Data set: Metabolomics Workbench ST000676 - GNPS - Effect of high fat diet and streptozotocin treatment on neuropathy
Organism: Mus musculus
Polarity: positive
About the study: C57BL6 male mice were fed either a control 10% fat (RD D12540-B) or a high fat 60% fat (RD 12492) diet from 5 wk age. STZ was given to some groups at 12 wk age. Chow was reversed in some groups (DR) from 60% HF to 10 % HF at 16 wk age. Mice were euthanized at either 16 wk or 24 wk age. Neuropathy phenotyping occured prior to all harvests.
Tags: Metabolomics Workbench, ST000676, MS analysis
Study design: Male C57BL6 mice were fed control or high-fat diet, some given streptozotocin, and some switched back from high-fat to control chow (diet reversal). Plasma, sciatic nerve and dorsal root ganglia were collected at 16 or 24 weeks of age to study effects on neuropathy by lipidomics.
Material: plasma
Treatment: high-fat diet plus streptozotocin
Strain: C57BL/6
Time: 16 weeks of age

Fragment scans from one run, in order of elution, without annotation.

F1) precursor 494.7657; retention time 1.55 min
104.110 50
125.008 27
184.070 100
229.003 19
283.265 21
435.161 77

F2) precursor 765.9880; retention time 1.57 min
459.249 20
518.322 100
519.324 10
765.985 29

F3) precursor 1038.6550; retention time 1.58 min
459.247 3
496.341 2
509.265 1
518.322 19
519.325 3
542.321 1
543.321 2
568.340 7
991.685 2
1013.648 37
1014.652 6
1038.657 100

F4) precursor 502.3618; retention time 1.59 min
104.109 7
119.086 3
161.017 4
177.110 2
203.174 3
291.234 3
313.273 8
319.277 4
330.281 4
359.205 3
361.273 25
399.245 11
443.272 100
484.280 15
485.285 5
485.344 14
485.367 4

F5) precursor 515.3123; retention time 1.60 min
86.097 1
104.108 10
162.946 3
184.072 1
236.984 1
240.100 2
295.193 1
313.272 4
314.275 1
316.946 1
328.203 1
329.207 1
346.010 1
419.188 2
419.251 1
419.274 1
431.186 4
475.202 1
475.219 1
476.771 1
478.256 3
478.328 13
479.330 2
485.775 5
486.279 2
496.331 1
513.662 1
515.313 100

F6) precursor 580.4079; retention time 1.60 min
184.073 37
301.138 3
302.141 3
504.346 3
522.355 100
580.403 18

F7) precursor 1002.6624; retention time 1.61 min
459.242 2
496.338 21
518.313 16
991.671 95
992.670 14
992.710 3
1002.656 100

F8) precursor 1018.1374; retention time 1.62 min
104.109 1
184.073 8
478.326 2
496.340 19
497.341 5
497.369 1
504.328 1
510.361 2
518.321 4
519.309 1
521.318 1
522.351 14
523.351 7
537.374 1
625.457 2
626.442 2
770.446 1
941.519 1
991.694 1
1013.629 1
1013.658 2
1013.683 1
1014.427 1
1014.669 1
1014.728 1
1015.469 1
1015.569 1
1018.128 100

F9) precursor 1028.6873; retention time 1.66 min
184.074 2
459.246 3
496.339 100
497.347 4
518.320 20
519.328 9
522.333 2
522.359 4
534.294 2
544.332 6
545.350 2
546.343 2
547.353 2
991.661 15
992.672 16
993.669 6
993.701 4
1010.634 2
1011.136 3
1011.648 2
1013.645 28
1014.659 20
1015.650 15
1016.642 2
1016.681 6
1017.693 29
1023.641 2

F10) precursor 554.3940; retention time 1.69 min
104.108 3
184.073 13
478.328 9
496.338 100
554.391 14

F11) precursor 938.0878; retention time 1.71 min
104.107 6
459.244 5
460.251 1
496.339 4
518.321 60
519.320 4
519.342 2
522.348 5
522.374 1
523.358 10
534.294 2
544.336 4
773.966 5
774.481 2
845.364 2
926.500 4
927.475 2
938.088 100

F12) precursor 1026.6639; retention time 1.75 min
104.106 2
459.236 2
492.343 10
493.351 10
494.349 6
496.331 6
497.338 3
504.350 2
518.322 33
519.324 7
522.353 21
523.359 23
524.356 11
544.313 4
544.339 33
545.335 4
560.311 2
572.381 2
573.373 2
599.447 2
1013.581 2
1013.614 5
1013.659 28
1013.727 2
1014.622 5
1014.653 2
1014.695 2
1026.652 100

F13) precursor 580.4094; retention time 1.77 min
104.107 2
184.073 11
504.346 8
522.355 100
580.407 14

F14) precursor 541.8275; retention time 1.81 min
86.095 1
104.107 8
105.112 1
146.979 1
162.947 1
184.073 2
219.175 1
240.101 1
321.209 2
337.267 1
339.290 2
340.288 1
446.274 1
457.207 3
458.199 1
483.247 11
483.363 1
501.229 1
502.227 1
503.290 1
504.281 1
504.342 6
505.280 1
505.328 1
505.349 4
511.794 2
512.298 5
541.829 100

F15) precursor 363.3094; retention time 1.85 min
89.061 12
107.072 3
133.085 24
149.024 5
151.097 4
177.109 3
195.124 95
233.138 6
242.944 6
278.220 7
281.179 44
292.244 3
303.204 16
303.225 16
304.231 7
307.153 4
310.228 4
328.242 13
328.280 16
363.306 100

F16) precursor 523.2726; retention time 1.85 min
86.098 5
104.108 26
105.111 8
125.000 7
166.062 2
184.073 100
185.076 40
258.110 4
339.291 3
340.293 9
446.275 4
505.350 83
521.694 7

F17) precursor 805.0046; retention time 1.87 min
104.109 3
341.256 3
341.276 3
483.207 2
485.261 23
544.335 100
544.386 2
545.344 13
560.316 2
570.363 3
658.208 7
658.234 8
658.259 3
745.434 2
746.407 4
805.011 34

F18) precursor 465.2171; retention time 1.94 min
119.085 6
131.083 2
165.044 2
167.062 3
197.072 9
209.132 3
213.050 2
220.125 23
223.148 12
225.069 6
235.147 100
237.164 24
259.012 3
281.109 9
299.117 4
301.138 2
313.133 10
331.148 56
345.201 3
405.199 3
448.231 2
448.330 3
465.220 42

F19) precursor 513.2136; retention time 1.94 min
184.073 4
185.077 4
186.077 3
457.152 100
495.353 5
513.215 43

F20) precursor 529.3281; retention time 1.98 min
104.106 8
133.085 2
134.089 2
135.089 2
179.113 2
240.103 2
327.292 1
329.205 6
329.230 1
330.213 3
336.662 1
433.268 1
433.286 2
445.201 3
470.288 3
470.304 1
473.129 7
486.288 1
487.217 1
488.204 6
489.233 1
492.270 5
492.347 10
492.371 4
499.800 3
512.409 4
512.436 3
529.327 100

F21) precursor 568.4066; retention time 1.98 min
104.107 3
184.073 12
492.344 7
510.357 100
568.409 14

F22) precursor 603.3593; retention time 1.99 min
101.104 3
301.137 25
325.211 100
325.360 21
420.277 3
544.280 8
545.336 12
545.354 4
547.364 3
559.217 9
586.365 4
603.364 69

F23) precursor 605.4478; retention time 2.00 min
59.065 10
88.125 12
97.078 3
103.130 9
207.097 5
325.212 100
327.232 14
433.747 7
435.185 7
442.325 7
532.338 10
545.211 3
547.350 53
548.376 3
605.451 32

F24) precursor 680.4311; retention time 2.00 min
104.109 11
184.073 46
262.086 7
301.142 5
402.192 5
495.258 6
497.336 4
510.360 6
511.347 11
532.313 4
532.349 6
533.357 8
540.318 100
540.821 14
548.306 9
551.311 4
551.339 13
591.179 17
607.395 16
620.155 5
620.301 20
620.342 26
621.307 6
622.382 28
622.410 35
662.422 5
663.436 31
663.468 14

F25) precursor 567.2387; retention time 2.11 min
59.063 14
102.138 1
146.988 1
395.193 2
421.171 2
447.283 15
507.287 10
507.328 4
508.244 1
509.360 2
509.381 2
525.208 1
526.216 1
526.242 14
526.263 2
550.272 2
553.258 1
565.409 1
565.436 2
567.238 100

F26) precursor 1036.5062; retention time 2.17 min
119.086 3
307.116 2
397.200 7
411.179 4
531.274 100
547.271 2
548.300 51
1036.509 41

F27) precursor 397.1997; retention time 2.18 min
91.055 2
105.071 1
107.082 1
113.064 1
119.085 47
133.066 4
135.082 4
149.101 1
171.115 2
173.093 1
181.099 1
196.122 2
196.130 2
197.128 4
199.109 3
207.102 1
217.131 1
231.076 1
263.129 13
288.238 3
295.197 2
296.194 12
355.249 1
356.219 3
380.278 3
380.297 2
380.334 5
397.201 100

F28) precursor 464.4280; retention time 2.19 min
57.072 1
88.113 53
171.138 64
281.069 1
292.295 9
292.310 3
310.309 12
345.206 10
401.349 2
411.339 5
429.312 2
429.367 4
446.288 5
446.319 2
446.345 3
447.108 2
447.126 4
447.335 11
447.355 6
464.431 100

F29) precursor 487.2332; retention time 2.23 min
133.039 1
146.984 1
149.036 1
151.052 3
197.012 1
217.098 11
235.108 22
281.070 15
341.301 1
427.210 1
430.088 1
469.237 1
485.688 1
485.717 1
487.236 100

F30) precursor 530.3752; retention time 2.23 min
86.097 1
131.009 1
274.274 7
291.283 1
341.305 11
347.315 4
471.303 28
528.704 1
530.377 100
